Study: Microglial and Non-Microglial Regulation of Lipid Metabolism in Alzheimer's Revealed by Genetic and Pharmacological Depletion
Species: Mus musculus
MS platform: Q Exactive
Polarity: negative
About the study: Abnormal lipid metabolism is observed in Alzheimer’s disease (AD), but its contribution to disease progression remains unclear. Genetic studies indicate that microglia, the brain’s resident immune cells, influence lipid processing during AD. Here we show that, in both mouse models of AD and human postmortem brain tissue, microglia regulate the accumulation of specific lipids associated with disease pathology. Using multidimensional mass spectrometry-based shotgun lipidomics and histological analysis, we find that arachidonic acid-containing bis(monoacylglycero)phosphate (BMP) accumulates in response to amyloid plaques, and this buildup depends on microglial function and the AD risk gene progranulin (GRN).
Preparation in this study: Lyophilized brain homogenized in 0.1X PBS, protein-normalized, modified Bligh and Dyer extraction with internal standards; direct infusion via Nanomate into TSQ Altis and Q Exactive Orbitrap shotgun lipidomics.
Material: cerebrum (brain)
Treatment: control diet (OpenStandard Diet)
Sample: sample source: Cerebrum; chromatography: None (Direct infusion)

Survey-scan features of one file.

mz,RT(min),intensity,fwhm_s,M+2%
838.937,3.24,4.1e3,6,-
649.278,3.24,3.9e3,6,-
754.403,3.24,4.2e3,3,-
623.283,3.24,4.1e3,7,-
950.932,3.28,5.1e3,13,-
889.935,3.28,4.4e3,5,-
837.620,3.29,6.8e3,14,-
595.913,3.29,6.2e3,26,-
725.434,3.29,5.9e3,6,-
578.912,3.29,5.3e3,6,-
622.289,3.29,4.8e3,6,-
825.545,3.29,4.8e3,6,-
673.552,3.29,4.7e3,4,-
658.443,3.29,4.7e3,3,-
804.536,3.29,4.6e3,3,-
714.371,3.29,4.5e3,3,-
782.508,3.29,4.4e3,4,-
843.531,3.29,4.3e3,5,-
718.941,3.29,3.8e3,7,-
669.345,3.30,5.1e3,19,-
614.425,3.30,4.8e3,4,-
782.530,3.30,4.6e3,9,-
856.508,3.30,4.2e3,4,-
674.944,3.31,5.4e3,7,-
624.350,3.31,5.2e3,13,-
880.943,3.31,4.4e3,5,-
732.443,3.31,4.2e3,6,-
653.961,3.31,3.3e3,4,-
800.929,3.32,8.5e3,44,-
850.926,3.32,6.1e3,5,-
806.931,3.32,5.3e3,31,-
551.954,3.32,4.9e3,4,-
596.999,3.32,4.8e3,13,-
909.547,3.32,4.3e3,9,-
762.345,3.33,6.9e3,21,-
593.459,3.33,6.3e3,10,-
620.864,3.33,6.2e3,17,-
935.942,3.33,6.0e3,19,-
738.958,3.33,5.9e3,29,-
836.924,3.33,5.4e3,6,-
761.898,3.33,4.7e3,4,-
652.345,3.33,4.5e3,13,-
570.963,3.33,4.3e3,6,-
694.428,3.33,4.2e3,5,-
561.450,3.33,4.1e3,9,-
782.487,3.33,3.8e3,3,-
883.924,3.34,5.6e3,10,-
886.939,3.34,5.3e3,23,-
602.317,3.34,4.4e3,18,-
791.937,3.35,1.0e4,18,-
860.432,3.35,6.7e3,41,-
869.951,3.35,5.9e3,12,-
624.299,3.35,5.6e3,5,-
650.365,3.35,5.4e3,20,-
907.634,3.35,5.3e3,12,-
993.422,3.35,5.2e3,4,-
892.424,3.35,5.1e3,5,-
703.941,3.35,5.0e3,10,-
645.910,3.35,4.8e3,4,-
625.292,3.35,4.8e3,14,-
739.508,3.35,4.5e3,8,-
712.439,3.35,4.0e3,10,-
890.950,3.36,5.5e3,6,-
593.951,3.36,5.5e3,25,-
744.951,3.36,5.5e3,6,-
918.925,3.36,5.1e3,9,-
969.943,3.36,4.9e3,24,-
807.930,3.36,4.5e3,3,-
769.389,3.36,4.3e3,10,-
736.949,3.36,4.0e3,5,-
611.406,3.37,7.1e3,8,-
584.962,3.37,6.7e3,6,-
734.939,3.37,4.9e3,3,-
754.440,3.37,4.7e3,16,-
827.941,3.37,4.2e3,4,-
653.305,3.38,5.2e3,18,-
778.899,3.39,5.2e3,13,-
558.331,3.39,4.6e3,19,-
622.289,3.39,4.4e3,8,-
853.950,3.39,4.0e3,4,-
556.315,3.41,6.4e3,14,-
712.439,3.41,6.1e3,16,-
942.806,3.41,5.7e3,15,-
673.391,3.41,5.3e3,15,-
750.454,3.41,5.1e3,21,-
643.947,3.41,5.1e3,9,-
849.545,3.41,5.1e3,8,-
862.606,3.41,5.0e3,3,-
957.786,3.41,4.5e3,13,-
738.958,3.41,4.4e3,7,-
614.425,3.41,4.3e3,3,-
553.185,3.41,4.3e3,6,-
789.524,3.41,4.0e3,6,-
622.358,3.41,3.7e3,4,-
678.906,3.42,7.6e3,21,-
881.515,3.42,5.6e3,6,-
583.288,3.42,4.8e3,8,-
838.938,3.42,4.5e3,3,-
666.360,3.42,4.2e3,11,-
833.927,3.42,4.0e3,5,-
645.910,3.43,3.8e3,4,-
792.952,3.44,4.8e3,7,-
734.459,3.45,6.4e3,35,-
601.950,3.45,6.0e3,50,-
653.962,3.45,3.9e3,5,-
758.531,3.46,4.5e3,13,-
649.277,3.46,3.7e3,5,-
636.350,3.47,5.2e3,17,-
608.318,3.49,5.1e3,27,-
630.957,3.49,4.5e3,12,-
695.359,3.49,3.8e3,5,-
725.435,3.50,3.4e3,6,-
797.564,3.51,3.8e3,8,-
761.514,3.51,3.6e3,4,-
727.351,3.52,4.6e3,10,-
993.421,3.52,4.5e3,3,-
832.605,3.52,4.2e3,5,-
793.938,3.52,4.1e3,4,-
570.948,3.53,5.2e3,27,-
628.909,3.53,5.1e3,6,-
784.951,3.54,5.8e3,27,-
624.299,3.54,3.9e3,4,-
780.514,3.55,5.8e3,8,-
842.425,3.55,5.6e3,4,-
775.437,3.55,4.7e3,3,-
658.443,3.55,4.4e3,7,-
652.345,3.55,4.2e3,5,-
791.937,3.56,7.9e3,8,-
806.589,3.56,5.7e3,10,-
974.934,3.56,5.4e3,6,-
595.913,3.56,5.4e3,12,-
600.944,3.56,5.3e3,22,-
969.944,3.56,5.2e3,12,-
608.354,3.56,4.6e3,9,-
645.910,3.56,4.6e3,4,-
694.428,3.56,4.0e3,5,-
850.926,3.57,6.5e3,7,-
769.390,3.57,5.5e3,5,-
789.524,3.57,5.5e3,21,-
761.898,3.57,5.1e3,9,-
779.577,3.57,4.9e3,16,-
595.411,3.57,4.5e3,8,-
736.439,3.57,4.4e3,10,-
570.962,3.57,4.0e3,4,-
784.503,3.58,4.7e3,18,-
710.444,3.58,9.2e3,38,-
673.391,3.58,4.9e3,13,-
677.447,3.58,4.4e3,9,-
754.440,3.58,4.3e3,7,-
701.511,3.58,4.0e3,7,-
683.468,3.59,5.7e3,23,-
862.605,3.59,4.8e3,17,-
861.891,3.59,4.5e3,6,-
924.934,3.60,5.0e3,6,-
717.524,3.60,4.8e3,21,-
957.786,3.60,4.7e3,5,-
907.635,3.60,4.6e3,7,-
636.955,3.60,3.6e3,5,-
596.999,3.60,3.3e3,4,-
611.406,3.61,4.9e3,13,-
586.862,3.61,4.8e3,17,-
954.839,3.61,3.9e3,7,-
695.359,3.61,3.7e3,4,-
644.957,3.62,5.9e3,28,-
578.912,3.62,4.9e3,4,-
811.896,3.62,4.2e3,5,-
889.934,3.62,4.1e3,5,-
614.425,3.62,4.1e3,5,-
703.941,3.62,4.0e3,7,-
974.827,3.63,5.1e3,24,-
871.948,3.63,4.8e3,4,-
680.361,3.63,4.3e3,5,-
807.931,3.64,6.2e3,8,-
696.992,3.64,5.5e3,24,-
918.925,3.64,4.7e3,3,-
756.589,3.64,4.0e3,5,-
909.547,3.65,5.4e3,29,-
942.806,3.65,4.1e3,6,-
624.298,3.65,4.9e3,3,-
867.929,3.65,4.8e3,10,-
778.899,3.65,4.3e3,2,-
622.357,3.65,3.9e3,15,-
666.359,3.66,4.4e3,3,-
758.531,3.66,4.4e3,4,-
824.519,3.67,5.4e3,25,-
806.589,3.67,4.8e3,5,-
798.482,3.67,4.7e3,28,-
836.924,3.68,4.7e3,13,-
922.917,3.68,4.6e3,4,-
652.345,3.68,4.6e3,3,-
837.620,3.68,4.6e3,16,-
734.938,3.68,4.4e3,5,-
750.454,3.69,5.0e3,9,-
957.786,3.69,4.3e3,5,-
901.543,3.69,3.9e3,14,-
890.950,3.70,6.9e3,16,-
620.354,3.70,6.3e3,41,-
796.986,3.70,5.3e3,17,-
792.952,3.70,4.8e3,9,-
552.973,3.70,4.3e3,8,-
